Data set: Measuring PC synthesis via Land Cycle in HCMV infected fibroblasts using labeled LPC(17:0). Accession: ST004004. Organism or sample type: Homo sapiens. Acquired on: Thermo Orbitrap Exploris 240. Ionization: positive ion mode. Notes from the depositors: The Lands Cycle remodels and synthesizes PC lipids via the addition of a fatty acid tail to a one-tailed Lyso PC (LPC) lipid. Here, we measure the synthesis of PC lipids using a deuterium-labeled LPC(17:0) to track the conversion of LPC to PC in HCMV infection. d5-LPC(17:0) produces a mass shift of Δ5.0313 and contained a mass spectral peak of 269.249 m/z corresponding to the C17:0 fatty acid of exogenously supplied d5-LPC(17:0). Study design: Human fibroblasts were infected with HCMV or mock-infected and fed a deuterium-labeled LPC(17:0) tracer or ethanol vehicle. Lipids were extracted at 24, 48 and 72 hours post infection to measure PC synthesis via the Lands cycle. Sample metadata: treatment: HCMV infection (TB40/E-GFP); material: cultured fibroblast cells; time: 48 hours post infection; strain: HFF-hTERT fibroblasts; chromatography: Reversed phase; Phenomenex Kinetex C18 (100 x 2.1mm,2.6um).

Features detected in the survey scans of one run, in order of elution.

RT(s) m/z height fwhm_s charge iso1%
509 467.2211 7.0e4 43 - -
509 827.5724 6.6e4 7 - -
509 704.5779 6.3e4 8 - -
510 209.1172 5.5e5 101 - -
510 756.6342 1.7e5 6 1 55
510 579.4020 1.1e5 23 - -
510 796.6659 1.0e5 11 - -
510 579.5344 2.0e5 5 - -
510 619.5273 1.2e5 8 - -
510 840.7272 9.7e4 6 - -
510 429.2401 7.4e4 9 - -
510 415.2115 5.4e4 6 - -
511 839.6990 6.8e5 11 1 62
511 596.5975 6.4e5 4 1 35
511 866.6623 5.4e5 17 1 66
511 783.6083 4.7e5 10 - -
511 824.6518 3.8e5 33 - -
511 804.5871 3.2e5 6 1 59
511 633.4852 1.3e5 4 - -
511 1186.8161 1.0e5 4 - -
511 660.5921 9.6e4 35 - -
511 578.5869 9.2e4 3 - -
512 765.6420 1.5e5 19 - -
512 988.7645 1.5e5 4 - -
512 1164.8334 1.4e5 4 - -
512 682.6338 1.3e5 4 - -
512 740.6563 1.1e5 3 - -
512 871.6932 1.0e5 18 - -
512 766.6551 9.1e4 12 - -
512 793.5919 8.4e4 9 - -
512 654.6029 7.5e4 4 - -
512 569.3666 6.6e4 21 - -
513 747.7334 7.1e5 5 1 58
513 733.7177 1.9e5 3 - -
513 861.6805 1.2e5 13 - -
513 928.6389 1.1e5 4 1 56
513 637.5377 8.5e4 7 - -
513 625.2363 6.7e4 5 - -
514 822.6799 5.9e5 6 1 41
514 800.6965 4.3e5 4 - -
514 773.7288 3.5e5 4 1 43
514 694.5908 1.6e5 3 - -
514 673.6128 1.3e5 3 - -
514 809.6243 9.0e4 18 - -
514 748.5271 1.9e5 6 1 49
514 777.5463 6.3e4 21 - -
514 467.2621 5.3e4 7 - -
515 891.6515 1.2e5 11 1 86
515 908.6424 6.5e4 6 - -
516 590.5870 5.0e5 5 1 37
516 724.5271 4.5e5 6 1 45
516 821.6788 3.8e5 12 - -
516 608.5976 2.5e5 5 - -
516 904.6388 2.2e5 4 - -
516 666.6393 2.0e5 4 1 47
516 622.6131 1.9e5 4 - -
516 630.5793 1.8e5 3 1 47
516 623.5007 8.7e4 3 - -
516 462.2658 5.4e4 5 - -
517 826.7122 2.4e5 5 - -
517 782.6508 2.2e5 7 1 35
517 618.5453 9.5e4 3 - -
517 773.6523 7.7e4 5 - -
517 546.3596 7.0e4 11 - -
517 402.2083 6.0e4 18 - -
518 794.6859 6.6e5 5 1 59
518 758.6051 5.9e5 8 1 45
518 849.6807 5.4e5 13 1 66
518 913.8163 3.6e5 4 1 76
518 780.5872 2.4e5 7 1 49
518 632.6337 2.2e5 4 - -
518 878.6849 2.0e5 5 1 51
518 850.6523 1.7e5 3 - -
518 902.6653 1.4e5 3 - -
518 860.6745 1.1e5 3 - -
518 774.5426 9.0e4 7 - -
518 802.5694 7.9e4 4 - -
518 922.6907 6.6e4 3 - -
518 514.3949 5.7e4 7 - -
518 282.2790 5.2e4 8 - -
519 764.6392 2.5e5 23 - -
519 339.2893 1.8e5 6 - -
519 552.5350 1.7e5 6 1 53
519 742.6917 7.6e4 8 - -
519 296.2947 7.1e4 3 - -
519 663.5531 6.5e4 7 - -
519 656.5951 6.5e5 7 1 39
519 520.5088 5.7e5 4 1 31
519 643.5269 4.7e5 7 1 46
519 603.5346 3.8e5 7 1 46
519 327.2893 3.2e5 4 - -
519 722.6652 3.2e5 7 1 60
519 800.6521 3.1e5 24 1 52
519 313.2736 2.9e5 4 - -
519 735.7334 2.8e5 7 1 55
519 670.6338 1.7e5 4 - -
519 653.6553 1.6e5 6 - -
519 621.4853 1.6e5 4 - -
519 728.6553 1.4e5 3 - -
519 642.6028 1.3e5 2 - -
519 761.7290 1.2e5 6 - -
519 917.6674 8.7e4 12 - -
519 570.5504 6.3e4 3 - -
519 454.3738 5.5e4 16 - -
520 680.7023 5.1e5 5 1 60
520 860.6947 3.4e5 5 1 51
520 750.5425 3.1e5 6 1 43
520 838.7115 2.9e5 4 1 50
520 615.5797 2.5e5 3 - -
520 652.6711 1.8e5 3 - -
520 649.5173 1.2e5 5 - -
520 644.5622 1.1e5 4 - -
520 310.3104 1.0e5 4 - -
520 666.6870 7.3e4 3 - -
521 638.5716 7.3e5 8 1 43
521 854.6622 4.5e5 16 1 63
521 662.5716 4.5e5 5 1 40
521 667.5270 2.1e5 6 1 48
521 930.6543 1.4e5 4 - -
521 848.6516 1.2e5 19 - -
521 818.6030 9.4e4 6 - -
522 739.6918 7.1e5 3 1 51
522 655.5981 3.1e5 3 - -
522 660.5534 2.6e5 3 - -
522 382.3315 2.2e5 3 - -
522 825.6557 2.2e5 32 - -
522 746.6651 2.1e5 4 1 38
522 859.6934 2.0e5 14 - -
522 844.6685 1.9e5 16 - -
522 725.6760 1.6e5 3 - -
522 354.3002 1.5e5 3 - -
522 566.5700 8.7e4 18 - -
522 791.6581 8.7e4 16 - -
522 721.5941 6.2e4 3 - -
522 661.6150 5.8e4 9 - -
523 720.5900 5.3e4 9 - -
523 892.7588 7.4e4 5 - -
523 279.0932 6.4e4 9 - -
524 843.6655 5.6e5 18 - -
524 632.5970 3.8e5 4 1 63
524 812.6527 2.2e5 16 - -
524 494.4113 8.1e4 17 - -
524 849.6548 6.6e4 18 - -
524 851.6360 6.5e4 5 - -
524 441.2978 6.2e4 11 - -
525 610.6131 2.9e5 4 - -
525 631.6030 2.6e5 4 - -
525 847.6946 1.6e5 18 - -
525 650.5716 1.3e5 3 - -
525 715.6968 9.9e4 4 - -
525 668.6186 8.7e4 4 - -
525 942.6547 8.6e4 3 - -
525 696.6497 8.5e4 4 - -
525 655.5269 7.2e4 3 - -
526 710.6653 6.4e5 5 1 46
526 591.5346 5.9e5 5 1 40
526 706.6129 2.9e5 4 1 50
526 636.5582 2.0e5 5 - -
526 790.6548 1.7e5 16 - -
526 825.6822 1.4e5 11 1 56
526 892.6778 1.3e5 18 - -
526 647.5011 1.1e5 4 - -
526 689.5873 8.3e4 3 - -
526 625.2361 7.2e4 13 - -
526 651.5532 6.7e4 8 - -
526 762.6369 6.6e4 22 - -
527 814.7117 4.6e5 4 - -
527 836.6940 3.9e5 5 - -
527 642.6181 2.2e5 5 1 39
527 660.6288 1.9e5 5 1 54
527 762.5426 1.3e5 7 - -
527 682.6101 1.3e5 3 - -
527 730.6916 9.3e4 8 - -
527 210.1206 8.5e4 20 - -
527 654.6395 5.8e4 3 - -
528 788.6518 1.8e5 16 - -
528 922.6584 1.1e5 14 - -
528 393.2911 7.1e4 3 - -
528 546.3597 6.2e4 12 - -
528 725.5311 5.8e4 4 - -
528 918.6544 1.5e5 4 1 58
528 798.6808 6.3e4 7 - -
528 507.3655 5.7e4 16 - -
529 721.5946 2.9e5 5 1 48
529 636.6288 2.8e5 5 1 52
529 749.7290 2.5e5 4 1 48
529 716.6395 1.9e5 4 - -
529 681.6025 1.7e5 3 - -
529 586.5923 1.5e5 4 - -
529 709.7175 1.1e5 4 - -
529 973.6556 1.1e5 11 1 52
529 940.6363 6.3e4 3 - -
530 723.7334 7.2e5 4 1 47
530 738.5428 2.2e5 6 1 43
530 648.6094 2.0e5 3 - -
530 664.6239 1.3e5 4 - -
530 789.6554 1.0e5 17 - -
530 834.6360 9.0e4 7 1 73
530 880.6773 7.6e4 13 - -
530 893.6817 7.1e4 16 - -
531 905.6679 3.1e5 11 1 63
531 808.7012 1.9e5 4 1 43
531 732.6285 1.5e5 4 1 74
531 850.6288 1.4e5 6 1 54
531 740.6396 9.8e4 13 - -
531 427.3691 9.6e4 4 - -
531 811.6396 9.0e4 10 - -
531 916.6789 6.7e4 9 - -
532 663.4957 6.8e5 4 1 33
532 724.6443 3.4e5 5 1 53
532 669.5769 3.0e5 5 1 42
532 625.5400 2.0e5 5 1 35
532 715.5091 1.8e5 4 - -
532 577.5169 1.5e5 4 - -
532 895.6392 1.3e5 10 - -
532 601.4861 8.2e4 44 - -
532 451.3611 5.9e4 13 - -
532 830.6632 3.7e5 13 1 79
532 1295.1440 1.9e5 3 - -
532 537.5242 1.5e5 3 - -
532 714.6167 1.1e5 4 - -
532 264.2685 8.4e4 4 - -
532 923.6615 7.7e4 14 - -
532 882.6546 7.5e4 4 - -
532 516.3318 5.7e4 13 - -
533 696.6057 6.3e5 3 1 48
533 612.6075 4.9e5 3 1 45
533 327.2892 4.1e5 4 - -
533 868.6779 4.0e5 16 1 65
533 686.5842 3.8e5 4 - -
533 692.6658 3.2e5 3 1 37
533 1318.2323 3.1e5 3 1 87
533 707.7016 2.8e5 3 - -
533 687.5877 2.8e5 4 - -
533 702.5428 2.5e5 7 1 44
533 695.6103 2.1e5 3 - -
533 638.6081 2.0e5 4 1 48
533 673.6295 1.9e5 4 - -
533 863.6964 1.8e5 16 1 56
533 640.6236 1.7e5 20 1 52
533 692.6352 1.6e5 4 - -
533 835.6935 1.5e5 12 - -
533 747.7334 1.5e5 3 - -
533 827.6721 1.5e5 22 - -
533 733.6974 1.4e5 3 - -
533 748.7357 1.2e5 5 - -
533 764.5582 1.1e5 5 - -
533 793.7557 1.0e5 3 - -
533 688.6404 1.0e5 3 - -
533 712.5808 9.9e4 6 - -
533 944.6700 9.3e4 7 - -
533 876.6829 7.8e4 28 - -
533 874.7108 7.5e4 7 - -
533 873.7091 7.3e4 18 - -
533 766.5797 7.1e4 18 - -
533 657.5424 7.0e4 6 - -
533 763.7273 6.0e4 5 - -
534 1267.1485 3.7e5 4 1 107
534 774.7483 2.6e5 4 - -
534 552.5712 2.4e5 4 1 46
534 663.5333 2.0e5 5 - -
534 658.5780 1.7e5 5 1 62
534 850.6675 1.5e5 23 1 60
534 1244.0600 1.3e5 4 1 92
534 756.6868 1.3e5 4 - -
534 738.5977 1.2e5 5 - -
534 652.5870 1.1e5 7 - -
534 720.5531 6.0e4 9 - -
535 341.3049 7.1e5 5 1 31
535 1216.0643 7.0e5 3 1 71
535 656.6184 6.3e5 5 1 45
535 313.2736 3.7e5 6 1 30
535 687.5140 3.1e5 5 1 55
535 534.5243 2.6e5 4 - -
535 742.6715 2.5e5 6 1 62
535 670.6338 2.5e5 3 - -
535 696.6492 2.3e5 4 1 32
535 597.5453 2.2e5 4 - -
535 641.5821 2.0e5 4 - -
535 1009.8028 1.6e5 4 1 47
535 677.4851 1.3e5 4 - -
535 767.6580 1.1e5 11 - -
535 661.6167 9.4e4 13 - -
535 744.7073 9.3e4 10 - -
535 780.5504 7.8e4 4 - -
536 679.4302 1.2e5 3 - -
536 704.5042 8.5e4 4 - -
536 784.5847 7.0e4 17 - -
536 850.7481 6.3e4 9 - -
537 856.6781 2.7e5 15 1 62
537 784.6652 1.3e5 5 - -
537 861.7093 1.2e5 13 - -
537 680.7022 9.7e4 3 - -
537 288.9219 7.6e4 168 - -
537 718.5742 7.1e4 17 - -
537 868.7588 5.4e4 4 - -
537 579.5821 3.0e5 3 1 29
537 766.6550 1.5e5 15 - -
537 824.6967 7.1e4 16 - -
537 420.2189 6.2e4 56 - -
538 606.6182 3.0e5 4 1 52
538 728.5582 9.0e4 7 - -
538 603.5325 8.9e4 6 - -
538 956.6707 5.6e4 3 - -
539 664.5873 3.8e5 4 1 39
539 646.6108 2.2e5 4 1 39
539 826.6682 2.1e5 24 - -
539 828.7276 1.7e5 4 1 56
539 850.7098 1.6e5 5 - -
539 776.5583 7.0e4 6 - -
539 563.5396 5.6e4 3 - -
540 669.5426 2.4e5 5 1 55
540 748.6807 1.7e5 5 1 57
540 668.6550 1.6e5 5 1 47
540 339.2893 1.3e5 7 - -
540 665.5691 1.1e5 14 1 39
540 661.5167 6.9e4 4 - -
541 645.5426 7.2e5 6 1 48
541 740.6759 5.2e5 7 1 49
541 724.6809 5.0e5 5 1 49
541 656.6338 3.7e5 5 1 45
541 674.6440 3.6e5 5 1 52
541 696.6258 1.8e5 5 1 50
541 691.5268 1.6e5 6 1 57
541 932.6703 1.3e5 6 1 63
541 738.5427 9.1e4 7 - -
541 775.7644 9.1e4 4 - -
541 724.5270 8.6e4 5 - -
541 876.7639 8.2e4 12 1 63
541 536.5401 8.0e4 3 - -
541 776.6525 7.1e4 13 - -
541 653.5714 6.6e4 4 - -
541 743.5406 6.1e4 4 - -
541 605.5503 5.1e5 6 1 47
541 792.6705 1.9e5 17 1 59
541 752.5579 1.7e5 7 1 56
541 752.6757 1.6e5 7 1 56
541 668.5822 1.4e5 11 1 39
541 682.6341 7.9e4 4 - -
541 722.5267 6.7e4 11 - -
541 714.6511 5.8e4 5 - -
542 509.4564 4.2e5 6 1 33
542 839.6980 1.1e5 12 1 64
542 733.7541 1.0e5 3 - -
543 737.7489 7.0e5 4 1 47
543 817.7154 5.6e5 11 1 56
543 772.2730 5.2e5 3 1 69
543 672.6260 3.9e5 4 1 51
543 751.7640 2.0e5 6 1 55
543 763.7448 1.9e5 4 - -
543 862.7103 1.6e5 5 1 56
543 840.7273 1.4e5 4 1 56
543 894.6935 1.2e5 31 1 75
543 723.7331 1.1e5 4 - -
543 777.7601 1.0e5 3 - -
543 808.6186 7.9e4 9 - -
544 786.6363 1.7e5 7 1 52
544 662.6250 1.6e5 3 1 37
544 708.6285 1.0e5 7 - -
544 642.6031 6.2e4 6 - -
544 883.6970 5.7e4 13 - -
545 607.5659 1.5e5 4 - -
545 647.5591 7.8e4 8 1 66
545 896.6701 6.8e4 5 - -
545 726.6969 6.7e4 4 - -
545 902.7196 6.5e4 11 - -
545 740.5583 6.0e4 5 - -
546 277.1797 5.9e4 175 - -
546 684.6269 6.9e5 7 1 50
546 763.7644 4.0e5 3 1 38
546 591.5323 3.9e5 5 1 44
546 551.5398 3.6e5 4 1 45
546 569.5503 2.8e5 4 1 37
546 802.6677 1.6e5 22 - -
546 670.6706 1.4e5 3 - -
546 716.5587 1.0e5 5 - -
546 789.7601 9.9e4 4 - -
546 678.6027 9.2e4 4 - -
546 688.6401 8.6e4 3 - -
546 855.7302 8.0e4 16 - -
546 766.5799 6.4e4 21 - -
547 628.5873 3.2e5 5 1 42
547 851.6965 1.9e5 14 1 59
547 813.6571 7.2e4 9 - -
547 750.6965 5.7e4 7 - -
548 580.5663 4.4e5 6 1 47
548 633.5427 3.4e5 5 1 40
548 324.3260 1.2e5 7 - -
548 602.5484 1.2e5 7 - -
548 667.6710 7.4e4 5 - -
548 621.6288 6.6e4 7 - -
548 912.7055 5.8e4 7 - -
548 327.2893 5.6e4 4 - -
548 296.2947 5.2e4 3 - -
549 681.6864 3.6e5 7 1 50
549 593.5503 3.0e5 6 1 49
549 844.6785 2.2e5 21 1 59
549 712.6810 2.0e5 7 1 50
549 671.5585 8.5e4 7 1 51
549 639.6395 5.9e4 7 - -
